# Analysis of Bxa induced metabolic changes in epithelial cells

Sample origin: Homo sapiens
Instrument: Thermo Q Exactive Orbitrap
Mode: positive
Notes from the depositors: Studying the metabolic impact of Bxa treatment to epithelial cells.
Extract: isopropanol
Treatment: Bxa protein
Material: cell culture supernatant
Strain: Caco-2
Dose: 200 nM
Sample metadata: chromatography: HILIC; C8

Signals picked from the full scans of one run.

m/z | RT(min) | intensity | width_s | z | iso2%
378.213 | 1.65 | 4.7e4 | 12 | - | -
313.238 | 1.65 | 3.8e4 | 4 | - | -
474.270 | 1.65 | 2.6e4 | 8 | - | -
269.211 | 1.65 | 2.1e4 | 8 | - | -
311.222 | 1.65 | 2.0e4 | 10 | - | -
330.264 | 1.65 | 1.9e4 | 7 | - | -
346.259 | 1.65 | 1.7e4 | 4 | - | -
322.180 | 1.66 | 1.0e5 | 3 | 1 | -
354.207 | 1.66 | 9.2e4 | 3 | 1 | -
478.205 | 1.66 | 8.5e4 | 4 | 1 | -
255.196 | 1.66 | 7.5e4 | 4 | 1 | -
466.176 | 1.66 | 3.1e4 | 3 | - | -
227.201 | 1.66 | 2.8e4 | 5 | - | -
454.265 | 1.66 | 2.6e4 | 7 | - | -
544.218 | 1.66 | 2.6e4 | 4 | - | -
338.111 | 1.66 | 2.1e4 | 4 | - | -
219.196 | 1.66 | 1.9e5 | 3 | 1 | -
203.091 | 1.66 | 1.7e5 | 3 | 1 | -
157.050 | 1.66 | 1.0e5 | 3 | - | -
550.270 | 1.66 | 1.0e5 | 3 | 1 | -
294.155 | 1.66 | 7.8e4 | 4 | - | -
299.111 | 1.66 | 6.9e4 | 4 | - | -
236.222 | 1.66 | 5.4e4 | 3 | - | -
253.180 | 1.66 | 3.5e4 | 9 | - | -
237.185 | 1.66 | 3.0e4 | 10 | - | -
476.286 | 1.66 | 2.3e4 | 10 | - | -
285.206 | 1.66 | 2.0e4 | 6 | - | -
446.275 | 1.66 | 1.9e4 | 7 | - | -
283.227 | 1.66 | 1.8e4 | 6 | - | -
322.186 | 1.67 | 1.0e5 | 6 | 1 | -
472.266 | 1.67 | 8.8e4 | 3 | 1 | -
455.239 | 1.67 | 7.7e4 | 3 | 1 | -
650.645 | 1.67 | 3.5e4 | 3 | 1 | -
527.194 | 1.67 | 3.2e4 | 3 | - | -
339.192 | 1.67 | 2.6e4 | 3 | - | -
267.195 | 1.67 | 2.4e4 | 10 | - | -
296.165 | 1.67 | 2.2e4 | 4 | - | -
257.175 | 1.67 | 2.1e4 | 6 | - | -
295.203 | 1.67 | 1.8e4 | 3 | - | -
578.318 | 1.68 | 1.1e5 | 4 | 1 | -
371.134 | 1.68 | 4.8e4 | 3 | - | -
460.182 | 1.68 | 3.9e4 | 3 | - | -
408.223 | 1.68 | 3.4e4 | 8 | - | -
648.630 | 1.68 | 3.3e4 | 3 | 1 | -
416.192 | 1.68 | 2.9e4 | 4 | - | -
477.221 | 1.68 | 2.8e4 | 4 | - | -
274.201 | 1.68 | 2.7e4 | 5 | - | -
680.267 | 1.68 | 2.6e4 | 4 | 1 | -
507.222 | 1.68 | 2.5e4 | 4 | - | -
285.170 | 1.68 | 2.5e4 | 9 | - | -
334.186 | 1.68 | 8.5e4 | 8 | 1 | -
393.116 | 1.68 | 6.4e4 | 3 | 1 | -
302.196 | 1.68 | 5.0e4 | 7 | - | -
418.244 | 1.68 | 4.3e4 | 6 | - | -
434.239 | 1.68 | 3.6e4 | 8 | - | -
338.218 | 1.68 | 3.2e4 | 3 | - | -
263.149 | 1.68 | 3.0e4 | 4 | - | -
529.205 | 1.68 | 2.9e4 | 4 | - | -
353.123 | 1.68 | 2.7e4 | 3 | - | -
324.202 | 1.68 | 2.5e4 | 5 | - | -
466.265 | 1.68 | 2.5e4 | 7 | - | -
284.295 | 1.68 | 2.1e4 | 4 | - | -
227.091 | 1.68 | 2.1e4 | 6 | - | -
330.228 | 1.68 | 1.8e4 | 7 | - | -
272.201 | 1.68 | 1.8e4 | 3 | - | -
280.176 | 1.69 | 6.3e4 | 4 | - | -
147.080 | 1.69 | 4.2e4 | 3 | - | -
448.255 | 1.69 | 3.8e4 | 9 | - | -
622.614 | 1.69 | 3.0e4 | 3 | - | -
597.272 | 1.69 | 2.7e4 | 3 | - | -
432.260 | 1.69 | 2.6e4 | 8 | - | -
241.180 | 1.69 | 2.2e4 | 6 | - | -
402.249 | 1.69 | 2.1e4 | 9 | - | -
288.217 | 1.69 | 2.0e4 | 6 | - | -
369.183 | 1.69 | 4.0e4 | 3 | 1 | -
410.239 | 1.69 | 2.3e4 | 6 | - | -
304.212 | 1.69 | 2.3e4 | 5 | - | -
431.228 | 1.69 | 2.0e4 | 7 | - | -
478.265 | 1.69 | 2.0e4 | 7 | - | -
123.117 | 1.69 | 1.9e4 | 11 | - | -
169.122 | 1.69 | 1.8e4 | 8 | - | -
265.104 | 1.70 | 9.2e4 | 4 | - | -
155.047 | 1.70 | 7.8e4 | 3 | - | -
288.181 | 1.70 | 6.3e4 | 5 | - | -
149.060 | 1.70 | 6.3e4 | 3 | - | -
362.218 | 1.70 | 6.2e4 | 9 | 1 | -
312.230 | 1.70 | 5.7e4 | 3 | - | -
380.228 | 1.70 | 5.7e4 | 6 | - | -
239.128 | 1.70 | 5.3e4 | 9 | - | -
271.190 | 1.70 | 3.8e4 | 3 | - | -
157.086 | 1.70 | 3.5e4 | 10 | - | -
376.197 | 1.70 | 3.2e4 | 7 | - | -
488.271 | 1.70 | 2.7e4 | 4 | - | -
332.207 | 1.70 | 2.7e4 | 16 | - | -
470.260 | 1.70 | 2.3e4 | 7 | - | -
334.223 | 1.70 | 2.3e4 | 6 | - | -
492.281 | 1.70 | 2.2e4 | 11 | - | -
205.143 | 1.70 | 2.1e4 | 3 | - | -
344.207 | 1.70 | 2.0e4 | 9 | - | -
258.207 | 1.70 | 1.9e4 | 5 | - | -
243.159 | 1.70 | 1.9e4 | 6 | - | -
113.060 | 1.70 | 7.8e4 | 9 | - | -
99.044 | 1.70 | 5.3e4 | 9 | - | -
560.234 | 1.70 | 5.2e4 | 3 | 1 | -
336.202 | 1.70 | 4.6e4 | 4 | - | -
432.192 | 1.70 | 4.3e4 | 3 | 1 | -
258.170 | 1.70 | 4.3e4 | 3 | - | -
306.191 | 1.70 | 4.2e4 | 4 | - | -
374.218 | 1.70 | 3.8e4 | 6 | - | -
223.169 | 1.70 | 3.3e4 | 5 | - | -
301.165 | 1.70 | 3.2e4 | 8 | - | -
360.202 | 1.70 | 3.0e4 | 8 | - | -
156.138 | 1.70 | 2.9e4 | 3 | - | -
360.238 | 1.70 | 2.7e4 | 8 | - | -
404.265 | 1.70 | 2.5e4 | 7 | - | -
422.239 | 1.70 | 2.4e4 | 7 | - | -
316.212 | 1.70 | 2.3e4 | 5 | - | -
406.208 | 1.70 | 2.2e4 | 8 | - | -
295.191 | 1.70 | 2.0e4 | 13 | - | -
390.249 | 1.70 | 1.9e4 | 7 | - | -
325.274 | 1.70 | 1.9e4 | 3 | - | -
426.133 | 1.70 | 1.9e4 | 2 | - | -
229.107 | 1.70 | 1.8e4 | 7 | - | -
257.057 | 1.71 | 1.3e5 | 3 | 1 | -
274.084 | 1.71 | 1.2e5 | 3 | 1 | -
414.234 | 1.71 | 4.7e4 | 4 | - | -
420.260 | 1.71 | 3.7e4 | 8 | - | -
565.190 | 1.71 | 3.5e4 | 5 | - | -
390.213 | 1.71 | 3.4e4 | 10 | - | -
302.160 | 1.71 | 3.1e4 | 5 | - | -
241.143 | 1.71 | 3.0e4 | 7 | - | -
396.223 | 1.71 | 3.0e4 | 7 | - | -
302.115 | 1.71 | 2.8e4 | 3 | - | -
299.185 | 1.71 | 2.4e4 | 6 | - | -
159.080 | 1.71 | 2.1e4 | 2 | - | -
408.260 | 1.71 | 2.1e4 | 5 | - | -
371.198 | 1.71 | 2.1e4 | 2 | - | -
454.174 | 1.71 | 2.0e4 | 3 | - | -
318.191 | 1.72 | 1.5e5 | 4 | 1 | -
195.138 | 1.72 | 5.8e4 | 4 | - | -
332.171 | 1.72 | 4.6e4 | 4 | - | -
230.175 | 1.72 | 3.1e4 | 4 | - | -
99.080 | 1.72 | 2.5e4 | 9 | - | -
388.233 | 1.72 | 2.2e4 | 7 | - | -
275.185 | 1.72 | 2.1e4 | 5 | - | -
279.039 | 1.72 | 2.0e4 | 3 | - | -
246.134 | 1.72 | 2.0e4 | 4 | - | -
494.297 | 1.72 | 1.9e4 | 8 | - | -
416.228 | 1.72 | 1.7e4 | 9 | - | -
641.261 | 1.72 | 7.2e4 | 3 | 1 | -
262.165 | 1.72 | 4.6e4 | 3 | - | -
340.197 | 1.72 | 4.5e4 | 3 | - | -
213.149 | 1.72 | 4.5e4 | 4 | - | -
304.176 | 1.72 | 4.2e4 | 9 | - | -
622.344 | 1.72 | 4.1e4 | 4 | 1 | -
137.096 | 1.72 | 3.1e4 | 15 | - | -
290.196 | 1.72 | 2.9e4 | 4 | - | -
438.270 | 1.72 | 2.9e4 | 4 | - | -
319.284 | 1.72 | 2.8e4 | 3 | - | -
420.223 | 1.72 | 2.8e4 | 8 | - | -
404.228 | 1.72 | 2.8e4 | 7 | - | -
419.189 | 1.72 | 2.6e4 | 4 | - | -
256.154 | 1.72 | 2.6e4 | 4 | - | -
316.176 | 1.72 | 2.5e4 | 10 | - | -
350.218 | 1.72 | 2.1e4 | 8 | - | -
358.223 | 1.72 | 2.1e4 | 8 | - | -
305.269 | 1.72 | 2.1e4 | 2 | - | -
452.250 | 1.72 | 2.1e4 | 9 | - | -
394.208 | 1.72 | 2.1e4 | 5 | - | -
311.185 | 1.72 | 2.1e4 | 8 | - | -
434.275 | 1.72 | 2.0e4 | 8 | - | -
462.270 | 1.72 | 2.0e4 | 9 | - | -
453.210 | 1.72 | 1.9e4 | 8 | - | -
244.154 | 1.73 | 6.0e4 | 3 | - | -
345.152 | 1.73 | 5.3e4 | 3 | - | -
538.520 | 1.73 | 5.2e4 | 2 | 1 | -
376.233 | 1.73 | 4.6e4 | 9 | - | -
111.080 | 1.73 | 3.8e4 | 11 | - | -
264.144 | 1.73 | 3.8e4 | 3 | - | -
276.144 | 1.73 | 3.6e4 | 3 | - | -
315.134 | 1.73 | 3.2e4 | 4 | - | -
331.175 | 1.73 | 3.1e4 | 3 | - | -
171.102 | 1.73 | 2.8e4 | 10 | - | -
127.075 | 1.73 | 2.7e4 | 5 | - | -
330.191 | 1.73 | 2.4e4 | 8 | - | -
309.205 | 1.73 | 1.9e4 | 7 | - | -
520.510 | 1.73 | 1.9e4 | 1 | - | -
350.181 | 1.73 | 1.9e4 | 8 | - | -
237.149 | 1.73 | 1.9e4 | 13 | - | -
327.180 | 1.73 | 1.8e4 | 10 | - | -
362.181 | 1.73 | 1.7e4 | 10 | - | -
352.197 | 1.73 | 5.1e4 | 4 | - | -
364.233 | 1.73 | 3.8e4 | 6 | - | -
181.122 | 1.73 | 3.2e4 | 8 | - | -
320.171 | 1.73 | 3.2e4 | 7 | - | -
426.234 | 1.73 | 3.1e4 | 3 | - | -
346.186 | 1.73 | 2.4e4 | 9 | - | -
300.181 | 1.73 | 2.1e4 | 8 | - | -
283.191 | 1.73 | 1.8e4 | 10 | - | -
369.189 | 1.73 | 1.8e4 | 4 | - | -
